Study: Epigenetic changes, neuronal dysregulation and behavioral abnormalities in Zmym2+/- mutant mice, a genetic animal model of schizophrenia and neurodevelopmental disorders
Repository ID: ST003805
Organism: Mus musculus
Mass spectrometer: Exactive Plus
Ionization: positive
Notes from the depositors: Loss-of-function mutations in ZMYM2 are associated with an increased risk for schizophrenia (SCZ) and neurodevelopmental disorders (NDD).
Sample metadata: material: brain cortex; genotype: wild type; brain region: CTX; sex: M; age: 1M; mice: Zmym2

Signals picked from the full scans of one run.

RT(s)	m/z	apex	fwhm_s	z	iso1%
554	400.778	4.3e5	3	2	59
554	775.098	4.3e5	4	-	-
554	798.594	2.7e5	7	-	-
554	809.083	2.3e5	3	-	-
554	419.352	6.8e5	6	-	-
554	825.663	3.6e5	4	-	-
555	815.626	5.7e5	5	-	-
555	782.074	3.7e5	3	-	-
555	846.555	2.2e5	3	-	-
555	777.053	3.0e5	1	-	-
555	509.457	1.5e5	5	-	-
556	772.573	5.6e5	3	-	-
556	848.616	2.5e5	4	-	-
556	862.556	7.6e5	3	1	51
556	824.661	4.9e5	6	-	-
556	821.657	4.3e5	4	-	-
556	359.316	2.0e5	13	-	-
556	524.560	1.3e5	7	-	-
556	853.572	2.1e5	2	-	-
556	665.511	4.4e5	3	1	44
556	807.574	2.4e5	11	-	-
557	782.651	7.6e5	3	1	48
557	796.522	3.4e5	2	-	-
557	736.543	2.9e5	3	-	-
557	786.644	2.4e5	3	-	-
557	339.345	1.7e5	6	-	-
557	551.309	1.5e5	2	-	-
557	339.290	1.4e5	4	-	-
557	804.632	6.4e5	2	1	49
557	808.625	2.5e5	2	-	-
557	858.599	2.0e5	4	-	-
557	495.240	1.9e5	2	-	-
557	251.047	1.5e5	3	-	-
557	238.068	1.1e5	2	-	-
557	801.620	5.7e5	6	-	-
557	939.823	4.9e5	3	1	63
557	846.645	3.5e5	3	1	60
557	708.513	2.4e5	3	-	-
557	538.539	1.5e5	2	-	-
557	272.295	1.0e5	2	-	-
557	636.557	4.0e5	4	1	60
557	822.657	3.9e5	2	-	-
557	674.574	2.2e5	2	-	-
557	700.572	2.1e5	3	-	-
557	566.551	1.5e5	3	-	-
557	279.159	1.3e5	6	-	-
557	424.364	1.3e5	2	-	-
558	816.552	5.4e5	2	1	51
558	591.496	5.4e5	4	-	-
558	343.296	2.7e5	6	-	-
558	327.078	2.4e5	6	-	-
558	285.243	1.7e5	2	-	-
558	327.290	1.5e5	2	-	-
558	278.233	8.1e4	2	-	-
558	795.533	3.7e5	3	1	62
558	732.612	2.6e5	4	-	-
558	654.333	2.8e5	12	-	-
558	369.352	1.7e5	7	-	-
558	742.621	1.6e5	2	-	-
558	715.591	1.2e5	2	-	-
558	226.217	9.0e4	2	-	-
559	600.556	4.1e5	3	-	-
559	732.588	2.4e5	2	-	-
559	569.514	2.2e5	3	-	-
559	404.236	2.1e5	5	-	-
559	508.283	1.9e5	2	-	-
559	433.331	1.9e5	2	-	-
559	399.251	1.7e5	3	-	-
559	421.322	1.5e5	4	-	-
559	814.510	6.5e5	3	1	55
559	734.606	5.8e5	3	1	50
559	820.524	5.1e5	5	-	-
559	592.500	2.8e5	4	-	-
559	579.535	1.9e5	2	-	-
559	635.540	4.4e5	3	-	-
559	531.408	1.5e5	5	-	-
560	820.585	4.5e5	3	1	59
560	796.034	4.0e5	3	-	-
560	537.536	3.7e5	3	-	-
560	841.643	3.0e5	2	-	-
560	341.305	2.5e5	5	-	-
560	526.448	1.2e5	2	-	-
560	821.527	3.3e5	1	-	-
560	860.614	3.3e5	5	-	-
560	368.425	1.5e5	3	-	-
560	804.586	1.3e5	2	-	-
560	802.063	2.9e5	2	-	-
560	447.347	1.8e5	5	-	-
560	524.561	1.3e5	3	-	-
560	302.269	1.2e5	2	-	-
560	529.462	3.2e5	3	-	-
561	787.102	2.5e5	3	-	-
561	730.618	1.9e5	4	-	-
561	751.545	5.7e5	4	-	-
561	847.672	5.1e5	5	-	-
561	731.571	4.9e5	3	-	-
561	827.575	4.8e5	7	1	58
562	795.609	5.0e5	4	-	-
562	808.090	4.1e5	3	-	-
563	802.575	6.7e5	3	-	-
563	801.113	4.6e5	4	-	-
564	809.668	7.2e5	4	-	-
564	414.287	4.1e5	3	-	-
564	413.786	3.2e5	4	-	-
564	524.558	1.6e5	37	-	-
564	682.487	2.7e5	4	-	-
564	655.566	2.5e5	4	-	-
564	642.546	2.3e5	2	-	-
564	278.233	1.2e5	2	-	-
564	551.505	2.3e5	2	-	-
564	606.553	1.7e5	3	-	-
564	803.576	3.0e5	3	-	-
564	685.436	2.5e5	5	1	57
564	314.278	1.7e5	6	-	-
565	371.327	1.2e5	20	-	-
565	285.243	1.2e5	10	-	-
565	579.583	3.1e5	2	1	43
565	821.626	3.0e5	1	-	-
565	810.676	2.7e5	1	-	-
565	605.550	2.2e5	2	-	-
565	826.677	2.1e5	2	-	-
565	825.619	2.0e5	2	-	-
565	841.548	1.3e5	2	-	-
565	617.568	5.0e5	4	-	-
565	785.588	4.0e5	5	-	-
565	834.535	1.8e5	2	-	-
565	357.300	1.2e5	2	-	-
565	591.497	1.1e5	3	-	-
565	781.623	1.1e5	2	-	-
565	269.248	1.1e5	1	-	-
566	789.680	4.3e5	4	-	-
566	802.640	4.1e5	5	-	-
566	644.562	2.6e5	3	1	49
566	815.085	2.1e5	2	-	-
566	627.535	2.0e5	3	-	-
566	816.576	2.0e5	4	-	-
566	842.645	1.9e5	1	-	-
566	945.594	1.7e5	2	-	-
566	355.321	1.3e5	18	-	-
566	226.217	1.0e5	12	-	-
566	241.217	9.4e4	5	-	-
566	820.579	3.8e5	6	-	-
566	595.531	2.3e5	3	1	55
566	632.539	1.3e5	2	-	-
566	372.320	1.1e5	5	-	-
566	766.613	1.0e5	4	-	-
566	343.286	8.6e4	5	-	-
566	878.586	4.8e5	4	1	53
566	840.547	2.6e5	3	-	-
566	726.588	1.6e5	3	-	-
566	794.649	1.4e5	2	-	-
566	421.336	1.3e5	8	-	-
566	820.523	1.3e5	2	-	-
566	862.560	1.3e5	2	-	-
566	828.697	1.0e5	1	-	-
566	807.597	7.2e5	4	1	54
566	716.560	6.8e5	3	-	-
566	896.581	6.2e5	3	-	-
566	834.644	5.9e5	3	1	56
566	577.519	5.6e5	3	1	48
566	339.290	5.5e5	3	1	28
566	796.524	3.4e5	2	-	-
566	695.500	3.1e5	14	-	-
566	721.508	2.2e5	6	1	58
566	758.608	2.1e5	3	-	-
566	921.593	1.9e5	2	-	-
566	906.634	1.7e5	1	-	-
566	852.587	1.4e5	2	-	-
566	414.321	1.0e5	2	-	-
567	313.274	6.9e5	5	-	-
567	827.660	3.7e5	2	-	-
567	447.347	2.3e5	295	-	-
567	419.352	1.9e5	3	-	-
567	850.675	1.8e5	2	1	59
567	540.464	1.2e5	7	-	-
567	824.107	1.1e5	2	-	-
567	361.222	8.1e4	2	-	-
567	633.486	4.6e5	2	1	36
567	544.495	1.9e5	6	-	-
567	813.118	1.6e5	2	-	-
567	343.212	1.4e5	2	-	-
567	904.602	1.3e5	1	-	-
567	470.421	1.1e5	19	-	-
567	732.610	1.1e5	2	-	-
567	733.559	1.0e5	8	-	-
567	724.610	9.6e4	6	-	-
567	411.384	8.2e4	3	-	-
567	486.416	7.9e4	2	-	-
567	761.654	7.6e5	4	1	58
567	766.576	7.5e5	3	1	43
567	786.657	4.8e5	4	-	-
567	796.665	3.7e5	3	1	50
567	717.562	2.9e5	3	-	-
567	736.577	2.6e5	7	-	-
567	866.592	2.4e5	3	-	-
567	433.332	2.3e5	2	-	-
567	667.528	2.2e5	3	-	-
567	714.588	1.7e5	8	-	-
567	327.078	1.7e5	2	-	-
567	716.603	1.7e5	4	-	-
567	359.316	1.6e5	295	-	-
567	858.526	1.6e5	2	-	-
567	738.543	1.4e5	2	-	-
567	886.630	1.3e5	2	-	-
567	570.474	1.1e5	20	-	-
567	618.545	1.0e5	3	-	-
567	456.369	9.1e4	3	-	-
568	828.664	1.9e5	3	-	-
568	922.611	1.3e5	5	-	-
568	425.400	1.2e5	2	-	-
568	528.427	1.0e5	21	-	-
568	554.515	8.8e4	4	-	-
568	821.589	1.7e5	3	-	-
568	622.606	9.2e4	3	-	-
568	413.363	8.8e4	3	-	-
568	311.259	7.9e4	2	-	-
568	554.480	1.1e5	2	-	-
568	457.272	9.3e4	4	-	-
568	598.505	9.0e4	2	-	-
568	458.349	8.1e4	9	-	-
568	866.656	2.1e5	4	-	-
568	787.661	2.0e5	4	-	-
568	523.473	2.0e5	4	1	36
568	698.594	1.4e5	5	-	-
568	430.889	1.1e5	22	-	-
568	251.047	1.1e5	36	-	-
568	355.285	1.1e5	3	-	-
568	901.603	1.1e5	2	-	-
568	589.532	9.9e4	2	-	-
568	717.609	8.9e4	2	-	-
568	582.474	8.1e4	6	-	-
569	638.609	4.1e5	3	1	45
569	556.458	1.2e5	16	-	-
569	578.588	1.1e5	2	-	-
569	500.396	9.9e4	5	-	-
569	344.228	1.2e5	7	-	-
569	745.639	1.1e5	6	-	-
569	565.520	1.0e5	10	-	-
569	376.343	7.8e4	4	-	-
569	884.613	2.7e5	5	1	52
569	756.552	8.5e4	5	-	-
569	528.500	8.3e4	7	-	-
569	467.447	7.5e4	7	-	-
569	833.659	3.6e5	7	1	75
569	833.703	2.3e5	4	-	-
569	907.622	2.2e5	5	1	64
569	566.552	1.0e5	3	-	-
569	820.136	9.2e4	2	-	-
569	432.886	8.0e4	4	-	-
570	602.589	1.2e5	4	-	-
570	668.562	1.1e5	2	-	-
570	621.602	3.5e5	5	-	-
570	486.416	1.0e5	25	-	-
570	732.611	8.2e4	4	-	-
570	715.592	7.7e4	3	-	-
570	553.461	2.6e5	10	1	43
570	707.502	1.7e5	3	-	-
570	744.635	1.5e5	9	-	-
570	620.562	1.3e5	3	1	50
570	625.519	1.2e5	3	-	-
570	766.656	1.1e5	3	-	-
570	655.337	9.3e4	3	-	-
570	400.343	9.2e4	38	-	-
570	908.586	7.3e4	2	-	-
570	853.678	1.8e5	2	-	-
570	757.639	1.4e5	9	-	-
570	569.434	9.6e4	5	-	-
570	425.327	7.6e4	5	-	-
571	700.589	6.0e5	3	1	45
571	481.462	1.9e5	3	-	-
571	236.063	1.3e5	6	-	-
571	642.580	1.2e5	2	-	-
571	568.495	8.6e4	4	-	-
571	500.432	8.5e4	7	-	-
571	898.629	8.1e4	3	-	-
571	768.589	4.3e5	3	1	46
571	476.419	1.5e5	14	-	-
571	742.576	1.5e5	4	-	-
571	775.255	1.2e5	2	1	78
571	288.278	1.2e5	3	-	-
571	413.363	1.1e5	9	-	-
571	708.508	1.1e5	5	-	-
571	727.597	7.2e4	2	-	-
571	726.542	5.5e5	3	-	-
571	773.654	4.9e5	3	1	53
571	857.720	3.5e5	3	1	57
571	664.624	2.6e5	4	1	48
571	600.557	1.9e5	5	1	59
571	605.513	1.3e5	5	-	-
571	589.532	8.9e4	3	-	-
571	424.364	8.7e4	6	-	-
571	712.609	8.5e4	3	-	-
571	379.321	7.5e4	6	-	-
572	866.637	2.1e5	3	-	-
572	236.066	2.0e5	2	-	-
572	933.637	1.4e5	4	-	-
572	916.648	1.0e5	3	-	-
572	416.375	7.3e4	3	-	-
572	437.363	7.2e4	2	-	-
572	833.613	1.1e5	4	-	-
572	854.680	8.3e4	4	-	-
572	597.602	7.6e4	3	-	-
572	444.369	7.5e4	7	-	-
572	456.369	7.2e4	2	-	-
572	774.254	1.0e5	3	-	-
572	442.353	8.3e4	2	-	-
572	425.400	7.2e4	13	-	-
572	792.673	3.6e5	3	1	48
572	829.689	3.5e5	4	1	18
572	707.578	2.8e5	4	-	-
572	727.546	2.8e5	3	-	-
572	912.621	2.3e5	3	1	51
572	928.587	1.4e5	3	-	-
572	834.672	1.1e5	3	-	-
572	893.645	1.0e5	6	-	-
572	453.358	1.0e5	5	-	-
572	749.531	9.8e4	6	-	-
572	365.306	7.6e4	6	-	-
572	934.645	7.6e4	3	-	-
572	910.631	7.2e4	5	-	-
573	800.559	4.5e5	4	1	57
573	888.648	2.3e5	3	1	65
573	596.598	1.5e5	3	-	-
573	864.268	1.2e5	3	-	-
573	612.433	9.7e4	5	-	-
573	604.537	8.4e4	4	-	-
573	596.490	8.1e4	8	-	-
573	934.603	4.3e5	3	1	47
573	642.567	2.6e5	7	-	-
573	756.635	2.5e5	13	-	-
573	411.348	1.4e5	25	-	-
573	648.627	7.7e4	3	-	-
573	832.664	6.3e5	4	-	-
573	819.652	2.5e5	2	-	-
573	758.651	2.1e5	5	-	-
573	633.508	2.0e5	6	-	-
573	659.503	1.5e5	5	1	39
573	288.283	1.0e5	5	-	-
573	570.510	9.5e4	7	-	-
573	278.233	9.2e4	14	-	-
573	866.267	8.6e4	2	-	-
573	652.589	6.0e5	4	1	41
573	844.584	1.3e5	4	-	-
573	300.290	7.7e4	12	-	-
573	355.285	7.5e4	2	-	-
573	432.886	7.4e4	2	-	-
573	360.324	7.4e4	3	-	-
574	804.638	2.4e5	6	1	31
574	822.541	1.6e5	3	-	-
574	643.570	1.5e5	4	-	-
574	603.535	1.3e5	7	-	-
574	842.655	1.9e5	4	-	-
574	644.563	1.3e5	4	-	-
574	411.384	7.8e4	7	-	-
574	842.590	1.4e5	6	1	59
574	287.238	1.0e5	4	-	-
574	845.586	8.8e4	1	-	-
574	823.543	7.4e4	2	-	-
575	361.274	2.6e5	3	-	-
575	735.516	1.1e5	2	-	-
575	385.332	1.1e5	34	-	-
575	649.517	8.4e4	3	-	-
575	715.592	8.0e4	2	-	-
575	703.599	5.9e5	4	1	46
575	621.602	2.5e5	4	-	-
575	744.651	2.2e5	3	1	33
575	752.507	1.8e5	2	1	48
575	844.664	1.4e5	3	-	-
575	848.554	8.6e4	2	-	-
575	690.604	8.5e4	3	-	-
575	409.332	7.2e4	5	-	-
575	762.646	5.7e5	3	1	41
575	799.670	2.7e5	3	-	-
575	718.636	1.7e5	3	-	-
575	602.589	1.2e5	3	-	-
575	327.290	1.1e5	11	-	-
575	467.410	9.4e4	22	-	-
576	627.536	1.8e5	4	-	-
576	598.505	9.3e4	10	-	-
576	626.500	8.4e4	4	-	-
576	569.434	7.8e4	3	-	-
576	362.278	7.7e4	3	-	-
576	288.923	7.5e4	3	-	-
576	583.567	7.6e4	1	-	-
576	874.636	7.8e4	2	-	-
576	765.585	7.3e4	2	-	-
576	766.655	6.9e5	4	-	-
576	442.389	1.1e5	67	-	-
576	622.613	1.0e5	5	1	58
576	909.638	8.8e4	2	-	-
577	640.625	4.5e5	4	1	52
577	655.336	1.0e5	26	-	-
577	783.574	2.2e5	13	-	-
577	558.510	2.0e5	9	-	-
577	868.607	1.7e5	3	1	56
577	886.631	1.4e5	5	1	58
577	651.652	1.2e5	3	-	-
577	724.609	8.1e4	7	-	-
577	668.594	5.8e5	3	1	47
577	767.657	3.4e5	4	1	34
